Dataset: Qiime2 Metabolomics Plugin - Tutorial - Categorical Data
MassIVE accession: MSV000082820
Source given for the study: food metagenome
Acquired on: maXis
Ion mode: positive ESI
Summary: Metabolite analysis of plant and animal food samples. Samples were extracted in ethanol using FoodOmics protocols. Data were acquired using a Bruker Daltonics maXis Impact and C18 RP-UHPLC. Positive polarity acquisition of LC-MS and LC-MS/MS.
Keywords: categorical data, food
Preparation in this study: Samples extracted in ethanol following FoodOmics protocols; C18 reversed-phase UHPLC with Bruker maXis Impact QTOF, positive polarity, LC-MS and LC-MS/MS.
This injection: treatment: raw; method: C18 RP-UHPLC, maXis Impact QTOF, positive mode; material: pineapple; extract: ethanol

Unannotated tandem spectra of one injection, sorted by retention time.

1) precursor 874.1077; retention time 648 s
117.0934   14 / 121.0989   15 / 175.1323   21 / 447.2887   17 / 505.3382   18 / 563.3685   17 / 597.4902   36 / 621.4172   16 / 679.4595   16 / 737.5128   14 / 795.5493   14 / 872.5810   76 / 874.1053   999

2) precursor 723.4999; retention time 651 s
95.0869   61 / 109.0999   67 / 119.0856   38 / 123.1186   54 / 135.1166   66 / 149.1323   36 / 155.0137   39 / 183.0415   70 / 245.2294   43 / 261.2180   96 / 262.2252   72 / 263.2322   48 / 335.2607   102 / 337.2722   111 / 551.4991   75 / 594.4538   38 / 597.4888   999 / 598.4918   476 / 599.4953   97 / 600.5008   41 / 720.4673   39 / 721.4923   57

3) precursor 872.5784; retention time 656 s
87.0451   26 / 99.0805   26 / 200.1236   36 / 229.1434   18 / 399.2371   14 / 417.2479   18 / 475.2925   33 / 476.2911   24 / 533.3333   32 / 591.3660   33 / 649.4084   33 / 707.4548   25 / 765.4890   20 / 823.5416   21 / 850.1024   20 / 870.1172   23 / 870.6198   20 / 872.5765   999

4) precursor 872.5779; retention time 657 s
87.0455   37 / 157.1210   25 / 229.1439   12 / 233.1753   12 / 417.2474   28 / 467.4035   12 / 475.2890   23 / 476.2765   15 / 533.3224   19 / 591.3713   39 / 592.3853   17 / 597.4885   19 / 599.4993   19 / 649.4149   44 / 650.4199   15 / 707.4614   26 / 765.4774   12 / 766.4990   15 / 849.5698   13 / 870.1107   15 / 870.6120   23 / 872.5776   999

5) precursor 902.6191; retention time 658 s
157.1038   21 / 157.1246   17 / 175.1331   25 / 389.2587   30 / 447.2907   17 / 448.2849   18 / 505.3409   32 / 563.3711   22 / 679.4537   24 / 737.5076   37 / 738.5068   25 / 795.5646   18 / 853.5715   21 / 900.6482   20 / 902.6233   999

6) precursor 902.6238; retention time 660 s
115.0741   18 / 117.0923   26 / 177.1223   18 / 447.2946   18 / 563.3787   33 / 621.4144   30 / 679.4623   22 / 737.5157   29 / 795.5440   27 / 796.5541   21 / 902.6238   999

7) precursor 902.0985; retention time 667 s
81.0323   18 / 87.0448   33 / 157.1260   25 / 200.1190   16 / 229.1381   14 / 287.6868   12 / 359.2096   16 / 417.2453   13 / 475.2807   23 / 533.3335   30 / 591.3669   33 / 601.5183   23 / 649.4186   20 / 650.4210   15 / 707.4510   19 / 765.4957   34 / 823.5386   32 / 878.5743   16 / 881.5861   13 / 882.6143   12 / 899.6214   24 / 902.1000   999

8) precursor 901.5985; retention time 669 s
87.0445   20 / 99.0839   13 / 157.1235   15 / 200.1180   12 / 337.1687   12 / 417.2466   13 / 475.2862   31 / 533.3282   22 / 591.3836   16 / 603.5321   13 / 649.4162   21 / 650.4216   15 / 707.4639   35 / 737.4990   12 / 765.4986   19 / 823.5460   20 / 878.5990   22 / 879.0983   20 / 881.5717   13 / 899.1372   24 / 899.6229   18 / 901.5964   999

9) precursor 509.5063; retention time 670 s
226.2167   76 / 253.2641   120 / 254.2485   880 / 255.2514   151 / 256.2559   31 / 271.2769   191 / 281.2953   135 / 282.2321   29 / 282.2805   999 / 283.2853   196 / 284.2900   24 / 299.3084   147 / 300.3093   31 / 310.3086   35 / 337.1638   28 / 507.3298   27 / 507.5448   20 / 509.5025   63

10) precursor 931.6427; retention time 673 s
135.1189   19 / 175.1366   21 / 337.1659   47 / 389.2514   21 / 447.2890   23 / 505.3410   24 / 563.3605   19 / 599.5056   43 / 600.5096   21 / 601.5199   55 / 602.5262   50 / 603.5366   42 / 621.4167   24 / 680.4699   22 / 795.5551   25 / 931.6470   999

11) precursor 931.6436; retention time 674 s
157.1053   22 / 337.1653   39 / 505.3369   23 / 563.3801   20 / 599.5054   36 / 601.5228   85 / 602.5263   26 / 603.5356   31 / 679.4658   27 / 795.5485   29 / 931.6415   999

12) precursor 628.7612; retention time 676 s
438.2962   69 / 628.7614   999

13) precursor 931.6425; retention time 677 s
87.0445   30 / 99.0810   18 / 157.1229   28 / 200.1254   31 / 337.1709   24 / 339.1600   17 / 417.2459   22 / 475.2879   22 / 533.3386   26 / 563.3724   20 / 591.3790   36 / 599.5035   41 / 600.5101   21 / 601.5204   64 / 602.5290   31 / 603.5472   35 / 621.4152   22 / 649.4160   37 / 707.4515   29 / 765.4979   32 / 929.1490   20 / 931.6332   999

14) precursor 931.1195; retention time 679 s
87.0440   23 / 115.0769   16 / 117.0916   21 / 157.1163   16 / 337.1691   16 / 359.2079   17 / 417.2468   24 / 475.2887   25 / 533.3289   17 / 591.3762   22 / 599.4987   26 / 600.5107   26 / 601.5207   47 / 603.5385   27 / 649.4119   23 / 707.4507   25 / 765.5008   17 / 823.5401   15 / 824.5535   18 / 928.6301   13 / 929.1451   21 / 931.1204   999

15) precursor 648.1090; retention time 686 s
505.3408   64 / 648.1058   999

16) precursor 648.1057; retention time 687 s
647.3685   45 / 647.4297   161 / 647.7590   124 / 648.1063   834 / 648.4440   999

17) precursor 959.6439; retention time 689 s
203.1229   25 / 359.2046   28 / 475.2857   24 / 591.3682   28 / 649.4167   50 / 679.4569   24 / 707.4514   25 / 737.4950   25 / 766.5037   35 / 881.5803   29 / 957.1706   44 / 959.6380   999

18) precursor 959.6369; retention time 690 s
87.0458   19 / 157.1179   26 / 175.1305   31 / 417.2447   20 / 475.2886   22 / 533.3268   28 / 591.3729   21 / 679.4603   22 / 707.4625   32 / 737.5057   22 / 765.4976   27 / 881.5846   24 / 959.6394   999

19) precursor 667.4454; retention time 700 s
651.4369   51 / 667.4497   999

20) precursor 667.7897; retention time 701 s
496.3385   41 / 664.4713   37 / 667.7890   999

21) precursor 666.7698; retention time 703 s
651.4269   120 / 666.7684   999

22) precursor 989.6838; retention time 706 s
283.2700   44 / 989.6761   999

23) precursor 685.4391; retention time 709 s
683.4372   26 / 685.4379   999

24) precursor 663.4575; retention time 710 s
383.1328   42 / 438.2894   32 / 439.2037   331 / 440.2123   72 / 447.2934   30 / 495.2681   999 / 496.2707   353 / 497.2736   65 / 551.3292   721 / 552.3297   338 / 607.3911   409 / 608.3963   223 / 609.3941   65 / 663.4562   242

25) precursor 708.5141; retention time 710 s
439.2019   51 / 495.2661   518 / 496.2705   141 / 551.3281   737 / 552.3254   239 / 607.3924   999 / 608.3969   323 / 609.3965   83 / 663.4565   652 / 664.4625   327 / 665.4576   88 / 705.4652   42

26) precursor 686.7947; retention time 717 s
670.7784   104 / 671.1227   53 / 683.4249   46 / 684.5912   45 / 686.7953   999

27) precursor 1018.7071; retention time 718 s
283.2614   48 / 1018.7017   999

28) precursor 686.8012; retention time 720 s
447.2952   32 / 671.1427   35 / 671.4657   44 / 683.4383   31 / 686.7979   999

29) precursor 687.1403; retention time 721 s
411.3534   28 / 685.4326   142 / 687.1359   999

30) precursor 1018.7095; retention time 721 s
311.3100   62 / 1018.7063   999
